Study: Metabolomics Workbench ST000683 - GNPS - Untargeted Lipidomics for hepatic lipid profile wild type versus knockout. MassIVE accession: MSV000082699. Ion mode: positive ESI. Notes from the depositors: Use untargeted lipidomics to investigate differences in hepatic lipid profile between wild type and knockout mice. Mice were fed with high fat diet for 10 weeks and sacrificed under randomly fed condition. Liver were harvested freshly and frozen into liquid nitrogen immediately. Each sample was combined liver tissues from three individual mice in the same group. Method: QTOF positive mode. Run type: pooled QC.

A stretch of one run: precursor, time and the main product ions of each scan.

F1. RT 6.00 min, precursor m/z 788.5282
(184.072,40)
(502.326,7)
(599.500,13)
(603.530,12)
(605.514,10)
(647.502,43)
(728.522,7)
(729.503,10)
(729.594,5)
(730.585,100)

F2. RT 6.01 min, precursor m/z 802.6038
(184.073,15)
(219.173,4)
(597.486,3)
(619.469,36)
(743.460,39)
(744.554,100)

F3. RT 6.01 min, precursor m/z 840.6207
(184.074,11)
(782.570,100)
(840.620,21)

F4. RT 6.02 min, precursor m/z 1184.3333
(725.557,8)
(751.566,10)
(752.578,3)
(778.539,4)
(780.547,3)
(782.576,9)
(804.553,14)
(805.542,12)
(806.548,3)
(1184.324,100)

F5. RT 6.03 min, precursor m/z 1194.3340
(725.552,5)
(751.559,10)
(752.578,4)
(778.536,14)
(802.542,13)
(804.548,44)
(805.560,13)
(828.549,19)
(829.542,6)
(1194.320,100)

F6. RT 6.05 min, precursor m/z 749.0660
(520.513,3)
(528.515,12)
(529.514,4)
(546.524,9)
(547.518,6)
(709.459,4)
(719.514,4)
(719.541,3)
(720.034,4)
(749.063,100)

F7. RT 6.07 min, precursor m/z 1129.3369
(725.535,34)
(725.558,42)
(726.541,21)
(727.571,28)
(751.562,74)
(751.596,20)
(752.572,23)
(778.524,23)
(804.545,38)
(1129.352,100)

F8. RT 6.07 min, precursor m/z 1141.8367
(666.480,5)
(692.488,5)
(725.563,7)
(726.548,6)
(727.588,5)
(751.543,5)
(751.580,27)
(752.573,7)
(829.533,5)
(1141.834,100)

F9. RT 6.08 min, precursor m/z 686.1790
(149.024,15)
(223.060,14)
(266.998,12)
(279.160,18)
(281.051,32)
(355.070,77)
(371.099,53)
(391.284,51)
(429.093,18)
(686.182,100)

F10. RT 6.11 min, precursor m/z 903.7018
(184.071,19)
(729.588,100)
(730.609,3)
(804.570,2)
(805.567,4)
(844.508,4)
(845.473,4)
(845.488,2)
(903.698,84)

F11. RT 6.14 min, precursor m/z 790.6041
(184.073,18)
(649.517,3)
(732.554,100)

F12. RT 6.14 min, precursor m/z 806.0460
(86.098,4)
(125.000,10)
(166.062,2)
(184.072,100)
(184.960,4)
(478.325,2)
(496.339,7)
(550.328,3)
(623.500,3)
(803.997,20)

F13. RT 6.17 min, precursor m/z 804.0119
(146.983,4)
(184.073,50)
(185.075,7)
(599.505,11)
(621.486,84)
(745.480,100)
(745.534,2)
(782.575,38)
(783.574,45)
(784.576,23)

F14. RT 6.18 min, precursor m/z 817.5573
(184.073,32)
(185.077,4)
(645.484,9)
(717.587,4)
(758.563,6)
(759.568,100)
(769.482,9)
(804.557,5)
(806.567,69)
(807.575,20)

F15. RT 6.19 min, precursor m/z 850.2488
(267.000,4)
(281.052,8)
(341.018,10)
(355.069,34)
(371.102,27)
(429.090,14)
(445.120,16)
(503.108,5)
(815.214,15)
(850.251,100)

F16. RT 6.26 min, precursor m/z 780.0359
(146.981,8)
(184.072,27)
(185.078,3)
(575.499,17)
(597.478,86)
(721.475,100)
(758.567,31)
(759.574,41)
(760.576,23)
(780.037,4)

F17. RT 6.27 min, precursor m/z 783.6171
(86.097,3)
(125.000,8)
(184.073,100)
(185.075,42)
(496.338,2)
(497.342,3)
(781.073,12)

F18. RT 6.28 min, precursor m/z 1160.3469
(184.072,9)
(758.570,65)
(759.572,10)
(780.551,100)
(781.548,21)
(782.564,35)
(783.574,6)
(804.548,52)
(805.543,9)
(1160.336,62)

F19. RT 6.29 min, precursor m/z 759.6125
(86.098,5)
(125.000,11)
(184.073,100)
(184.856,6)
(184.961,6)
(185.075,41)
(496.338,4)
(497.343,5)
(576.505,3)
(757.154,21)

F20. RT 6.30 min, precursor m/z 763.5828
(184.073,7)
(185.076,4)
(186.077,5)
(187.079,2)
(188.081,1)
(579.537,2)
(623.503,13)
(759.575,2)
(763.586,100)

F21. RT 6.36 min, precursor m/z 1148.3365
(184.073,7)
(597.490,3)
(721.478,8)
(722.470,3)
(758.568,75)
(759.572,18)
(780.549,100)
(781.555,22)
(808.587,4)
(1148.335,31)

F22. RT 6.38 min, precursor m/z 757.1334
(184.072,100)
(185.076,12)

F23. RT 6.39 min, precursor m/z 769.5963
(184.073,6)
(579.532,12)
(580.537,100)
(752.557,9)
(758.569,7)
(769.590,42)

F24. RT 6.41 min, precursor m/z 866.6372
(184.073,11)
(783.574,3)
(808.584,100)
(866.638,21)

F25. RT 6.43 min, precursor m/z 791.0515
(124.999,3)
(184.073,100)
(185.077,9)
(550.330,4)
(551.334,3)
(606.553,4)
(649.516,11)
(650.523,38)
(791.049,18)

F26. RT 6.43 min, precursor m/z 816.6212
(184.073,16)
(758.568,100)

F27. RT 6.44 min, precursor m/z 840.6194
(184.072,11)
(655.562,2)
(782.567,100)
(840.612,28)

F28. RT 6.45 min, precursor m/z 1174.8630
(758.570,45)
(759.577,13)
(780.549,53)
(781.557,32)
(784.583,81)
(785.588,39)
(806.567,100)
(807.574,59)
(808.560,13)
(1174.856,71)

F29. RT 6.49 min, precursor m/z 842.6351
(184.074,12)
(784.586,100)
(842.639,21)

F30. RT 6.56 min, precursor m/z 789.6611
(184.073,39)
(185.077,6)
(186.078,6)
(606.491,14)
(729.493,5)
(730.484,78)
(731.600,100)
(772.573,6)
(772.613,3)
(784.585,11)
